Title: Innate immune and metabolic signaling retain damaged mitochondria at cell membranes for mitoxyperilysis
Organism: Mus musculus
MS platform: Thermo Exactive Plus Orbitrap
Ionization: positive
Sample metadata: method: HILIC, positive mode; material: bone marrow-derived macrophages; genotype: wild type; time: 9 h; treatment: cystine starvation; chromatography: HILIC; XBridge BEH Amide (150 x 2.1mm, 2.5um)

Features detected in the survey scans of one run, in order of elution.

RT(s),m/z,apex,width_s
1689,563.9417,4.0e5,19
1689,247.0033,2.6e5,122
1689,253.2380,2.6e5,24
1689,82.0137,2.4e5,113
1692,161.0294,3.0e6,134
1692,243.0194,4.6e5,88
1694,165.0507,2.5e6,125
1694,143.0188,2.3e6,122
1694,119.0188,1.2e6,127
1694,284.0457,9.5e5,93
1694,202.0558,8.8e5,122
1694,186.0428,6.5e5,120
1694,179.0399,3.8e5,125
1694,302.0562,3.4e5,88
1694,145.0163,3.4e5,113
1694,103.0058,2.6e5,115
1694,102.0090,2.5e5,105
1696,162.0302,3.7e5,117
1699,71.0291,4.8e5,84
1701,74.0600,1.8e6,188
1701,245.1228,9.8e5,120
1701,144.0196,3.1e5,125
1704,183.0613,1.2e6,134
1704,266.0352,5.2e5,88
1704,285.0461,2.6e5,81
1704,161.0488,2.4e5,110
1704,203.0693,2.3e5,117
1706,125.0251,1.7e6,130
1706,161.0462,7.3e5,132
1706,225.0089,2.5e5,79
1708,143.0356,2.2e6,137
1708,185.0461,5.5e5,130
1708,203.0398,2.3e5,132
1711,82.9976,6.3e5,122
1711,261.0298,3.2e5,86
1713,101.0083,1.6e6,134
1713,185.0486,2.9e5,122
1718,286.0433,2.6e5,91
1720,162.0429,7.9e5,134
1728,163.0270,4.3e5,134
1761,263.1455,1.3e6,101
1780,153.1385,4.2e5,210
1780,546.9162,2.6e5,29
1783,240.9864,4.3e5,166
1805,258.9969,4.0e5,162
1805,300.0232,2.8e5,169
1819,199.0388,2.2e5,243
1824,158.9964,1.8e6,68
1860,200.0228,9.3e5,311
1860,180.9782,6.5e5,297
1860,79.0178,2.6e5,258
1862,116.9858,1.4e6,353
1862,217.0492,5.2e5,404
1865,261.1002,6.2e5,328
1867,176.0228,1.0e6,411
1867,256.9639,7.5e5,222
1870,158.9964,1.9e6,406
1877,177.0068,8.7e5,479
1879,146.1650,1.5e6,1206
1887,159.0157,3.0e5,406
1896,177.1272,2.2e5,1144
1901,145.1698,2.8e5,159
1995,187.1326,5.0e5,1164
2005,188.1755,3.0e5,142
2189,237.2207,2.2e5,946
2204,288.2889,1.9e6,640
2206,312.2887,7.0e5,1086
2206,286.2732,6.4e5,1054
2218,177.9804,4.6e5,1110
2218,175.0010,3.5e5,536
2218,104.0705,3.2e5,621
2221,175.9850,1.2e6,1113
2228,139.0752,2.7e5,1139
2277,209.0957,2.3e5,1091
2281,223.1113,2.9e5,1110
2289,61.0416,3.2e5,739
2291,139.1116,3.0e5,1110
2306,273.2205,2.9e5,1127
2313,97.0647,3.5e5,1115
2315,272.2657,1.2e6,649
2320,133.9745,4.6e5,517
2320,241.1945,2.5e5,1110
2335,547.9002,1.6e6,206
2335,229.0032,2.3e5,318
2337,259.2049,4.9e5,1187
2339,102.0549,1.6e6,1103
2349,157.1222,2.2e5,1108
2361,62.0488,2.8e5,652
2371,548.9010,4.4e5,187
2371,545.9054,2.5e5,172
2373,565.9098,3.2e5,175
2386,95.0854,3.7e5,1122
2410,101.0596,3.8e5,1089
2427,99.0440,5.0e5,856
2432,161.0240,4.2e5,582
2458,208.9905,2.9e5,427
2458,157.0858,2.5e5,1115
2461,155.1065,4.2e5,1127
2461,143.1066,2.9e5,1108
2475,289.2921,3.5e5,647
2475,173.1171,2.4e5,1142
2478,133.0606,2.2e5,548
2485,168.9980,6.9e5,698
2488,295.2622,3.6e5,1086
2497,85.0647,2.8e5,1093
2497,69.0699,2.3e5,1076
2502,119.0854,7.7e5,1093
2502,245.1893,5.3e5,1176
2505,61.0479,1.8e6,686
2505,269.2468,1.4e6,953
2505,109.1011,6.3e5,1115
2505,115.0753,5.5e5,1098
2505,265.2519,4.7e5,1059
2505,113.0596,4.4e5,1093
2505,141.0909,4.3e5,1120
2505,111.0803,4.3e5,1113
2505,123.0803,4.2e5,1084
2505,125.0960,4.0e5,1127
2505,127.0752,3.9e5,1098
2505,179.1064,3.2e5,1115
2505,169.0856,3.1e5,1152
2505,81.0698,3.1e5,1113
2505,227.1789,3.1e5,1115
2505,61.0286,2.9e5,17
2505,129.0909,2.8e5,1069
2505,153.0909,2.7e5,1137
2505,127.1116,2.5e5,1098
2505,171.1014,2.5e5,881
2505,151.1116,2.2e5,1108
2505,73.0284,2.2e5,710
2507,125.0596,2.4e5,1101
2510,74.0600,2.5e6,809
2510,118.0861,2.1e6,785
2512,87.0916,2.1e6,17
2512,161.0960,1.4e6,10
2512,75.0552,6.8e5,36
2512,123.0439,6.6e5,10
2512,203.1064,5.4e5,10
2512,137.0596,4.2e5,10
2514,101.0709,1.9e6,17
2514,83.0603,1.5e6,19
2514,103.0865,8.3e5,19
2514,98.0712,6.0e5,17
2514,76.0392,5.7e5,46
2514,179.0925,5.6e5,10
2514,117.0657,3.1e5,17
2514,99.0552,2.6e5,17
2517,119.0814,9.8e5,22
2517,126.1025,7.0e5,17
2517,128.1181,4.8e5,17
2517,194.1174,3.2e5,12
2517,87.0552,3.1e5,19
2517,140.0817,3.0e5,15
2519,189.0576,1.2e6,12
2519,165.0212,1.1e6,10
2519,124.0869,9.3e5,17
2519,89.0708,6.4e5,19
2519,147.0107,4.8e5,12
2519,191.0732,2.6e5,15
2519,253.2156,2.6e5,49
2519,271.2261,2.4e5,10
2519,229.0498,2.3e5,19
2519,279.2311,2.3e5,10
2522,281.2468,2.3e5,15
2524,201.1596,3.1e5,10
2527,399.2495,1.3e6,12
2527,123.0803,8.0e5,12
2527,123.1167,2.8e5,647
2527,121.1011,2.7e5,445
2527,135.1167,2.5e5,146
2527,181.1221,2.5e5,27
2527,171.1378,2.4e5,15
2527,137.0960,2.4e5,594
2529,276.1950,9.7e5,10
2529,149.0596,8.9e5,10
2529,111.1167,5.9e5,15
2529,163.0755,3.6e5,12
2529,228.1953,3.2e5,10
2529,336.3099,3.0e5,12
2529,330.2629,2.6e5,10
2529,142.1589,2.5e5,10
2531,149.0232,2.4e6,15
2531,199.1690,8.3e5,15
2531,279.1583,7.6e5,12
2531,158.1539,4.4e5,10
2531,324.2159,2.8e5,12
2531,304.2473,2.4e5,15
2534,219.0470,7.8e5,12
2534,290.2681,5.7e5,10
2534,208.1693,3.4e5,12
2534,236.0734,2.9e5,12
2534,205.0856,2.6e5,15
2534,209.1645,2.4e5,10
2536,288.2524,2.5e5,15
2546,115.1229,3.0e5,103
2553,125.1072,1.1e6,22
2556,122.0963,2.9e6,10
2563,124.0868,3.5e5,17
2570,170.1285,1.3e6,134
2570,238.1908,6.1e5,12
